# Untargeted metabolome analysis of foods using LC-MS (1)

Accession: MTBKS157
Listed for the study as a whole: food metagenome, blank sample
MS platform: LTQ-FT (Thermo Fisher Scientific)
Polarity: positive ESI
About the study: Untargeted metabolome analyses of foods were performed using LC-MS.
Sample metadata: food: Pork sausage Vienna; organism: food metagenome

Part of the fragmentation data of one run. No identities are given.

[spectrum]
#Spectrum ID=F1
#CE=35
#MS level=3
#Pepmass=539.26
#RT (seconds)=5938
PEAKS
511.380 62; 510.440 11; 454.111 100; 453.189 29;
436.083 9; 426.279 32; 425.075 4; 409.230 5;
372.283 4; 364.380 6; 337.247 16; 336.343 16;
331.290 4; 313.474 4; 306.214 5; 218.219 4;
188.085 4; 187.039 15

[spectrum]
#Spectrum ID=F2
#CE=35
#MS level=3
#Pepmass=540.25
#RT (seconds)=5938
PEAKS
512.409 42; 511.519 21; 510.833 12; 455.190 100;
454.122 72; 453.242 15; 437.280 7; 427.284 40;
426.243 22; 425.358 16; 418.241 5; 398.194 4;
397.157 6; 372.153 4; 337.262 20; 336.394 10;
188.095 9; 187.142 12

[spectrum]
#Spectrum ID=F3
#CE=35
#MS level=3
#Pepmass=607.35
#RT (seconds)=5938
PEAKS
551.315 100; 495.271 25

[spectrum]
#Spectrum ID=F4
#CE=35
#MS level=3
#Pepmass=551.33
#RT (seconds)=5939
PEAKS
495.320 100; 439.487 5

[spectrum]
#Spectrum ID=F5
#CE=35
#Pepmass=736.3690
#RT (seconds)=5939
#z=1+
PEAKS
623.271 100; 538.295 10

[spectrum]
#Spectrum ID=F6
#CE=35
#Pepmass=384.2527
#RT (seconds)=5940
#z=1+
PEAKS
313.344 4; 311.243 24; 285.244 8; 283.257 100;
239.155 4; 217.110 8; 203.050 3; 200.999 5;
189.143 4; 187.075 12; 175.062 3; 172.935 3;
160.983 7; 134.982 23

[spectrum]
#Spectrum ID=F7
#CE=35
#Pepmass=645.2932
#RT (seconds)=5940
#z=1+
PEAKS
627.458 5; 626.619 3; 335.266 10; 334.170 100

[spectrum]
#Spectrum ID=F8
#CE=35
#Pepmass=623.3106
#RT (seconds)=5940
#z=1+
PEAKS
540.278 25; 539.305 100; 538.432 26; 511.344 3;
476.312 3; 454.164 9; 453.230 5

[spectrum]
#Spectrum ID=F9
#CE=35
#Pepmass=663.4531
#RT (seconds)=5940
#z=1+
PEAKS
607.319 100; 551.330 49; 495.277 9

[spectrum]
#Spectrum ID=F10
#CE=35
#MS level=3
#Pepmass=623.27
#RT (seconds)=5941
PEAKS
538.222 100; 510.193 3; 453.126 11

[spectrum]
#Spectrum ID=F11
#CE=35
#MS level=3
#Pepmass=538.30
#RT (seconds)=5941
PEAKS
510.242 55; 453.100 100; 435.230 17; 425.188 36;
407.438 3; 397.413 19; 362.217 9; 343.185 14;
277.272 32

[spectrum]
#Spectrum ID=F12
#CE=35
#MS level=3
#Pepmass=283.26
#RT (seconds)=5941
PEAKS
253.235 11; 228.199 5; 217.069 12; 215.042 8;
201.057 17; 187.090 100; 175.015 3; 172.943 8;
171.125 4; 161.030 15; 156.997 5; 135.025 39

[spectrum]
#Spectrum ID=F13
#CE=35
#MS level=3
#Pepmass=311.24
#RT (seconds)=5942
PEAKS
293.161 33; 283.347 100; 269.095 48; 263.391 25;
257.768 33; 247.255 18; 229.277 59; 227.171 33;
225.178 33; 223.243 45; 215.073 41; 197.170 19;
189.101 73; 169.112 18; 161.063 25; 135.080 18;
122.934 24; 118.903 19

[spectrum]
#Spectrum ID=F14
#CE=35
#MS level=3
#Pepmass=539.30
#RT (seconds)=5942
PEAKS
521.370 5; 512.245 4; 511.266 53; 495.258 4;
455.324 9; 454.249 100; 453.252 29; 436.309 8;
426.207 23; 398.172 5; 391.306 4; 365.204 8;
338.291 6; 337.291 11; 336.148 14; 304.337 4;
188.173 8; 187.017 20

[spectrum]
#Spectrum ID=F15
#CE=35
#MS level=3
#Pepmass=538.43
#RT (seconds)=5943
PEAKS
511.241 56; 454.275 100; 453.124 45; 427.381 19;
408.381 36; 398.306 14; 387.438 11; 384.514 6;
371.103 6; 363.340 18; 356.437 9; 337.145 14;
331.404 8; 294.284 12; 257.706 16; 250.194 10;
248.956 24; 188.075 16

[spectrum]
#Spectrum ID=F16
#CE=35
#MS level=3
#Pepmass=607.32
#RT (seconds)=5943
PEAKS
551.331 100; 495.290 33

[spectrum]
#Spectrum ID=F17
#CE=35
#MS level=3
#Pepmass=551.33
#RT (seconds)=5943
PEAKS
495.385 100

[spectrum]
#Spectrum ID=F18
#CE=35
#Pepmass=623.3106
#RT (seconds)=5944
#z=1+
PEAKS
538.248 100; 510.254 4; 475.287 6; 453.169 8;
390.287 5

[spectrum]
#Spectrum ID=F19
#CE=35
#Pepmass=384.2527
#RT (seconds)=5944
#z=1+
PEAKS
311.139 23; 293.121 4; 285.150 6; 283.187 100;
269.233 4; 257.245 4; 239.230 4; 217.129 7;
201.081 4; 187.052 10; 184.998 3; 161.076 6;
135.047 18

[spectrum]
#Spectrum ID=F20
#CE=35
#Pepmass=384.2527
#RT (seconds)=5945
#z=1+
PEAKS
312.306 14; 311.225 21; 293.269 4; 286.191 4;
285.300 9; 284.169 62; 283.156 100; 269.196 4;
257.155 4; 239.151 4; 217.163 5; 201.120 6;
189.201 4; 187.131 12; 172.985 6; 161.090 7;
136.035 5; 134.979 23

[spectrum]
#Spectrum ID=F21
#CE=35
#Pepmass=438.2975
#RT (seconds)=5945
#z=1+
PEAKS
420.315 100; 284.330 29

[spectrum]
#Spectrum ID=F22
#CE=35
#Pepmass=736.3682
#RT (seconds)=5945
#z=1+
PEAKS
623.256 100; 538.481 6

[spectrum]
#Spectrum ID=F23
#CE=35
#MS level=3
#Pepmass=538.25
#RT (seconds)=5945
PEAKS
520.353 4; 510.385 52; 494.379 4; 453.129 100;
435.238 7; 427.086 4; 425.275 41; 407.332 4;
397.255 8; 390.260 4; 374.159 3; 364.235 7;
362.314 6; 336.280 15; 303.270 7; 277.270 3;
269.223 3; 187.135 10

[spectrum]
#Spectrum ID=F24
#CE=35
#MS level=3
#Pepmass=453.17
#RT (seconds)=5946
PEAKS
435.226 17; 425.219 100; 423.303 6; 407.173 7;
399.494 8; 397.306 10; 393.199 14; 354.136 6;
331.328 5; 318.035 8; 304.971 8; 281.275 9;
279.268 6; 255.341 6; 237.097 11; 235.113 12;
187.074 35; 135.107 7

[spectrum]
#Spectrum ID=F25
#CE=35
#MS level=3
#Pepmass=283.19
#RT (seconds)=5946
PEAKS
255.273 3; 253.175 9; 225.097 3; 217.218 13;
215.118 6; 201.155 21; 197.189 3; 187.135 100;
185.095 3; 175.015 3; 173.026 8; 171.026 4;
161.059 17; 157.041 5; 149.007 3; 135.030 31;
104.959 10; 91.052 5

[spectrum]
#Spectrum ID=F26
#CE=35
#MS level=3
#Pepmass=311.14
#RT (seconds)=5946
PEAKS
283.340 100; 281.172 42; 269.236 80; 265.410 18;
262.957 19; 251.080 24; 237.110 20; 215.145 26;
210.954 26; 189.137 70; 182.954 20; 177.246 18;
173.248 50; 163.041 28; 149.004 25; 134.988 48;
107.206 21; 105.151 26

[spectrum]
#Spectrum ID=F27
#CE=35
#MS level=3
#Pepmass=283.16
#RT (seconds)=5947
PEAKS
255.230 4; 253.240 10; 241.203 4; 227.238 5;
217.193 9; 214.962 8; 213.268 4; 201.039 25;
199.088 4; 187.130 100; 185.061 7; 175.104 4;
173.106 7; 161.096 21; 156.972 5; 134.962 41

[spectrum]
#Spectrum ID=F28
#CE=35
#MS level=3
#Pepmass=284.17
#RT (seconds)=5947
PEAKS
266.010 6; 254.121 11; 242.217 15; 218.155 9;
215.999 6; 214.108 6; 202.220 28; 201.062 14;
188.095 100; 187.094 44; 176.162 6; 173.988 5;
173.162 9; 162.093 15; 161.041 12; 158.044 6;
135.962 21; 135.022 25

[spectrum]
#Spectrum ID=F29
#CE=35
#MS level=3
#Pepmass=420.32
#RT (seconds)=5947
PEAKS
266.319 100

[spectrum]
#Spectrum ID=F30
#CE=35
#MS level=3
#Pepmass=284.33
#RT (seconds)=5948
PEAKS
266.311 100; 251.110 5; 240.264 13; 98.077 5;
82.930 4

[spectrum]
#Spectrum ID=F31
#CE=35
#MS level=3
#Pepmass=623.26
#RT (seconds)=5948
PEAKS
538.267 100; 510.174 5; 453.281 8; 390.250 5

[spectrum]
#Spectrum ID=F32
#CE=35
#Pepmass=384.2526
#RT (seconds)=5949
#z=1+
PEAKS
313.263 3; 311.299 26; 285.330 6; 283.197 100;
257.276 3; 239.168 4; 217.055 5; 200.979 3;
189.092 3; 187.096 10; 175.040 3; 172.986 5;
161.037 6; 135.049 23

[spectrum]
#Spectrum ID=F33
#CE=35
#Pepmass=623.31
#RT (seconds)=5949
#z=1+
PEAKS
538.246 100; 510.355 7; 475.357 9; 453.212 10;
390.303 6; 312.267 5; 251.219 7

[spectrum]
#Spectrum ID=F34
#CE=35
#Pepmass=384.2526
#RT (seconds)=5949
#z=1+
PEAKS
313.305 4; 312.181 17; 311.174 22; 286.232 6;
285.198 8; 284.155 55; 283.180 100; 257.229 4;
239.128 4; 217.071 9; 201.097 4; 189.169 4;
186.984 11; 174.996 6; 173.036 5; 161.076 8;
135.994 6; 134.974 27

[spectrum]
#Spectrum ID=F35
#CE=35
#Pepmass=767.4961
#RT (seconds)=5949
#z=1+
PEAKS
751.753 11; 731.328 70; 723.319 80; 698.539 12;
611.457 20; 553.382 54; 517.597 58; 507.147 15;
500.359 51; 479.376 57; 470.472 25; 429.190 12;
384.327 100; 312.192 14

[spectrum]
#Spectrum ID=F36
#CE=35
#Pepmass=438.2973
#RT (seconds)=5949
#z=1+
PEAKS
420.316 100; 284.320 29; 266.319 5

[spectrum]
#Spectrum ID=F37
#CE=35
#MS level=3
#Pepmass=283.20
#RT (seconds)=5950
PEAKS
253.123 7; 240.962 7; 236.998 7; 225.217 6;
217.073 11; 215.057 9; 213.254 6; 211.251 6;
201.025 33; 187.057 100; 185.038 12; 183.010 6;
173.054 10; 161.090 28; 148.872 10; 146.937 4;
134.926 44

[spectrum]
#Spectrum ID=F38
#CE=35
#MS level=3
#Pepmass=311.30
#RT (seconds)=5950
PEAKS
293.160 27; 291.154 26; 283.325 100; 280.778 23;
265.366 19; 255.166 36; 253.151 42; 229.162 25;
215.204 30; 210.878 51; 201.211 28; 199.121 63;
189.054 26; 187.052 39; 185.140 25; 160.886 30;
148.954 45; 135.038 19

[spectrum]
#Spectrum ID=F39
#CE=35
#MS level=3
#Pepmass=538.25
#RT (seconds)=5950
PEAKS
520.289 9; 510.328 53; 494.404 5; 453.246 100;
435.247 6; 425.215 37; 407.200 5; 397.197 8;
390.286 3; 364.322 33; 362.236 5; 336.258 9;
277.259 6; 255.178 5; 187.206 6

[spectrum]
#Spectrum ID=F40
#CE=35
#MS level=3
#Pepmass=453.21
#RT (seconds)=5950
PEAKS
435.241 20; 425.304 100; 423.128 4; 409.126 6;
407.257 8; 397.342 4; 394.990 4; 346.376 6;
331.215 10; 305.029 22; 303.131 4; 281.220 6;
278.837 11; 275.377 18; 250.071 8; 187.069 11;
181.322 4; 161.167 6

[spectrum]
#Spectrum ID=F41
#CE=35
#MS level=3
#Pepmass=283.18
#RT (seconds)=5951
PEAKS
253.255 5; 241.111 4; 217.093 11; 215.128 5;
212.920 4; 203.149 4; 201.058 23; 197.075 5;
195.132 4; 187.022 100; 173.090 12; 161.062 18;
135.073 60

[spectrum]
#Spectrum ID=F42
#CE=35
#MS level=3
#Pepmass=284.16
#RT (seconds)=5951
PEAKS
256.233 12; 254.269 19; 218.203 17; 214.092 27;
202.145 40; 201.479 31; 190.205 13; 188.151 100;
187.211 63; 184.524 7; 174.068 8; 173.063 7;
162.109 31; 160.999 7; 160.068 7; 136.007 24;
135.074 40; 105.992 7

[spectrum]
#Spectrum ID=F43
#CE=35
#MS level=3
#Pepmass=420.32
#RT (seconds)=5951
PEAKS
266.308 100

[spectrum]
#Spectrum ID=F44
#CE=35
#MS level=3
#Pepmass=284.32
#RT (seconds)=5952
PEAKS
266.440 100; 265.742 7; 240.403 5; 96.894 4;
83.832 5; 82.750 4

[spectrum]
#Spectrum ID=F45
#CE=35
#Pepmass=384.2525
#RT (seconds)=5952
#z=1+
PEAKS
312.234 10; 311.147 24; 293.299 4; 285.193 10;
284.148 46; 283.182 100; 269.243 4; 257.210 5;
239.135 4; 217.079 8; 200.977 4; 189.040 5;
188.102 3; 186.995 14; 175.108 3; 173.105 4;
161.007 10; 135.001 28

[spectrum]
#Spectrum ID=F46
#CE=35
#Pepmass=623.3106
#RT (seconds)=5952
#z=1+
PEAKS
538.249 100; 510.332 7; 475.356 15; 453.180 13;
425.268 4; 390.342 10; 364.273 3; 362.434 3;
312.219 6; 251.284 9

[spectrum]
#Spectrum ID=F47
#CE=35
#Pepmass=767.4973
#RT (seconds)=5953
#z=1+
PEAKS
749.358 40; 731.735 30; 724.682 45; 723.364 87;
721.490 100; 714.473 22; 654.085 12; 647.623 9;
641.830 16; 553.424 43; 490.302 71; 467.278 9;
447.294 17; 437.237 82; 384.312 9

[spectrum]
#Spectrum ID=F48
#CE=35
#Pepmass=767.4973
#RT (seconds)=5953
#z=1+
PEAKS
750.263 60; 724.475 100; 680.305 46; 679.212 42;
674.455 35; 664.491 36; 663.334 54; 634.132 48;
628.751 26; 606.177 46; 603.702 31; 572.333 87;
555.018 12; 494.266 23; 486.235 98; 423.392 22;
418.431 60; 384.403 53

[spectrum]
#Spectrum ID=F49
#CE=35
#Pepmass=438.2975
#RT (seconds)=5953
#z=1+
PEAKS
420.324 100; 395.094 3

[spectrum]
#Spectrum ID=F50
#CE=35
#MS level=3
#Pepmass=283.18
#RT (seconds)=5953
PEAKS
253.129 9; 227.206 4; 225.271 5; 217.075 19;
215.123 13; 213.114 7; 203.029 6; 201.106 32;
199.034 3; 187.065 100; 184.967 5; 175.026 6;
173.063 12; 171.017 5; 161.083 19; 157.023 4;
148.978 4; 135.010 51

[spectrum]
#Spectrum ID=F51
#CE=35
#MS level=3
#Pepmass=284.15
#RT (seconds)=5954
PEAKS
256.204 6; 254.114 19; 228.431 8; 218.250 10;
217.202 6; 202.110 32; 201.132 19; 200.196 14;
188.084 100; 187.115 79; 176.201 6; 174.123 7;
162.060 7; 161.129 14; 136.026 37; 135.072 44;
106.112 10; 91.996 6

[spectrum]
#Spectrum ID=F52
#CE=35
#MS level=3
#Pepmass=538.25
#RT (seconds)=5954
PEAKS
520.290 6; 510.334 67; 494.482 10; 453.260 100;
435.539 7; 425.263 55; 407.268 10; 397.293 8;
367.169 7; 364.297 24; 362.299 7; 336.340 10;
305.171 5; 303.254 7; 279.230 7; 277.372 5;
192.122 5; 187.058 10

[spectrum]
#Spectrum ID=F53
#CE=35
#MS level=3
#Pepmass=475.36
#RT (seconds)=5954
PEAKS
392.225 11; 390.308 100; 362.129 13; 305.111 7;
251.190 13; 225.235 9; 204.266 4; 166.105 10

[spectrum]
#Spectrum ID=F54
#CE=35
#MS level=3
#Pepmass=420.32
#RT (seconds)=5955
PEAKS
266.345 100

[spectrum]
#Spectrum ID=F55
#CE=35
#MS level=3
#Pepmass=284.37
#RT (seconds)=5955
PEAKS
266.381 100; 240.340 20; 102.203 3; 98.093 4

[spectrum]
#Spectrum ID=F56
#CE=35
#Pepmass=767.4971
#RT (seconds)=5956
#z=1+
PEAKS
749.607 100; 748.291 33; 736.435 32; 731.404 49;
707.642 29; 704.741 27; 677.396 46; 664.434 74;
644.384 29; 599.814 22; 579.565 42; 514.863 27;
467.511 49; 439.195 35; 437.137 22; 394.414 19;
383.285 43; 363.412 26

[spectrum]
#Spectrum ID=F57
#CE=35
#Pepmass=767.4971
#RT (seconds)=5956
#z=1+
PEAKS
447.058 100; 407.015 29

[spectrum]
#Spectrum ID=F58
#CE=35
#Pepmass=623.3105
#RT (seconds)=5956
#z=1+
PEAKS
540.414 4; 539.342 74; 538.308 100; 511.368 4;
510.266 4; 476.349 9; 475.330 23; 454.213 14;
453.127 11; 391.319 6; 390.298 18; 365.224 3;
364.354 7; 363.279 3; 362.056 5; 312.246 13;
252.158 6; 251.276 16

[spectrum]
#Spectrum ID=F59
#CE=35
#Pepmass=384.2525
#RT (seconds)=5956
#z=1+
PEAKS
313.190 30; 312.270 20; 287.175 7; 286.213 5;
285.176 81; 284.174 100; 283.263 32; 218.029 6;
217.051 7; 203.147 5; 188.974 8; 188.054 11;
187.050 10; 162.905 6; 162.002 7; 161.116 6;
136.018 16; 134.956 22

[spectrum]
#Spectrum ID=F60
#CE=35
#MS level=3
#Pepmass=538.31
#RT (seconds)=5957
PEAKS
520.223 17; 511.343 9; 510.233 85; 496.367 11;
454.127 16; 453.163 100; 435.425 19; 425.247 77;
403.063 14; 398.332 10; 364.347 51; 362.230 12;
336.415 13; 330.943 17; 277.091 13; 255.206 13;
249.195 13; 166.187 12

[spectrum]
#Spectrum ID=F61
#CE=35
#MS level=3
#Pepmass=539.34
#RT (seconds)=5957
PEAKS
521.342 15; 511.428 85; 497.516 6; 495.553 8;
455.370 6; 454.197 100; 453.185 25; 438.042 6;
436.281 10; 426.316 30; 425.384 15; 407.117 8;
391.374 11; 372.248 14; 365.151 45; 363.432 12;
305.069 7; 249.090 7

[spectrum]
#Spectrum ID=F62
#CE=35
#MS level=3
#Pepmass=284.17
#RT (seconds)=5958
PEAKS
256.172 7; 254.162 11; 242.162 6; 228.102 9;
218.170 14; 217.107 6; 214.413 9; 202.192 25;
201.318 17; 188.098 100; 187.120 34; 186.400 10;
174.057 17; 172.160 9; 161.868 20; 160.646 6;
135.995 21; 135.029 29

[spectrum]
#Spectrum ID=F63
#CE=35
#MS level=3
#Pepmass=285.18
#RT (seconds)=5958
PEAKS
257.342 8; 254.269 8; 217.232 42; 215.265 8;
203.148 34; 202.271 12; 189.023 100; 188.134 44;
187.110 14; 173.154 14; 162.149 21; 160.998 16;
158.223 17; 137.098 11; 135.891 31; 135.085 28;
104.767 23; 94.046 15

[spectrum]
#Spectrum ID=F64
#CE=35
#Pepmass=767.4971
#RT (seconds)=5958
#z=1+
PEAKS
751.550 64; 749.895 21; 748.222 46; 725.780 27;
722.919 15; 719.127 39; 697.885 14; 658.128 22;
606.615 30; 603.370 29; 579.747 37; 533.686 100;
523.459 97; 485.591 42; 482.241 42; 439.291 16;
435.466 31; 399.272 35

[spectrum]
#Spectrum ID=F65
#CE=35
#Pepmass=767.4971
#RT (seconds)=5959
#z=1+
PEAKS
755.216 26; 739.454 24; 723.509 100; 710.562 49;
709.484 14; 700.452 43; 684.062 34; 645.527 19;
635.431 15; 630.411 21; 598.499 67; 518.577 16;
493.456 19; 451.437 19; 445.286 18; 361.677 20;
293.154 30; 237.209 39

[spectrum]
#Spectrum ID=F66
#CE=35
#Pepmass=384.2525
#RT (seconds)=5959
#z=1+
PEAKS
313.203 14; 312.204 25; 311.320 5; 295.311 4;
286.314 9; 285.206 52; 284.198 100; 283.183 32;
218.008 8; 217.170 4; 202.145 4; 189.110 6;
188.040 12; 187.061 6; 162.008 5; 161.097 5;
136.012 12; 134.949 18

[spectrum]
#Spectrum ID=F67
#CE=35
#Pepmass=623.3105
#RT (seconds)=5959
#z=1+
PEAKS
539.348 47; 538.256 100; 510.339 5; 476.409 6;
475.276 19; 454.271 7; 453.142 13; 425.306 5;
391.208 4; 390.276 12; 364.228 4; 312.199 9;
251.270 11; 227.164 4

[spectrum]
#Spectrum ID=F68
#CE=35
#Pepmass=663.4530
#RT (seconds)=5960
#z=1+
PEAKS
607.420 100; 551.318 51; 495.393 5

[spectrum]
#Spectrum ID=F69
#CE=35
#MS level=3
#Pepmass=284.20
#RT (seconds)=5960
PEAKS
269.071 9; 254.241 19; 227.551 15; 218.135 27;
216.959 12; 214.148 15; 203.610 7; 202.151 11;
200.790 7; 188.092 100; 187.012 50; 186.149 8;
162.078 15; 161.194 13; 136.043 32; 134.989 53;
120.231 7; 104.759 10

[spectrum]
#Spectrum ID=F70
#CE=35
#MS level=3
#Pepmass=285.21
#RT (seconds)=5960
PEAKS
257.090 14; 242.076 24; 240.383 11; 230.013 11;
219.086 39; 218.070 22; 203.118 28; 202.111 26;
189.133 97; 188.048 71; 187.062 41; 176.173 14;
174.118 33; 161.853 31; 155.204 14; 137.019 11;
135.938 66; 135.013 100

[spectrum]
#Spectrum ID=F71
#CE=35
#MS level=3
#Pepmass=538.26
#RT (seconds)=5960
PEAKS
520.313 10; 510.262 65; 496.298 3; 453.160 100;
435.149 4; 425.265 46; 416.190 5; 407.332 3;
397.298 16; 390.244 6; 371.318 5; 364.327 33;
363.168 7; 362.365 7; 336.323 7; 331.110 4;
287.085 4; 187.234 5

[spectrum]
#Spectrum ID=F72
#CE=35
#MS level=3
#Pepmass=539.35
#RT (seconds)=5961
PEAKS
521.344 10; 511.390 66; 495.447 11; 454.243 100;
453.162 11; 426.361 25; 425.145 8; 408.310 8;
398.326 10; 378.210 7; 365.198 17; 364.336 6;
363.645 13; 352.254 4; 337.231 5; 336.525 4;
304.058 6; 280.264 5

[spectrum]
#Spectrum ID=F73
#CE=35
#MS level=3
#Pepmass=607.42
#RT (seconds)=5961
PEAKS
551.403 100; 495.361 41

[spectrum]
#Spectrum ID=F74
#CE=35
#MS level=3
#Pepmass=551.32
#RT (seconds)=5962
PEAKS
495.294 100
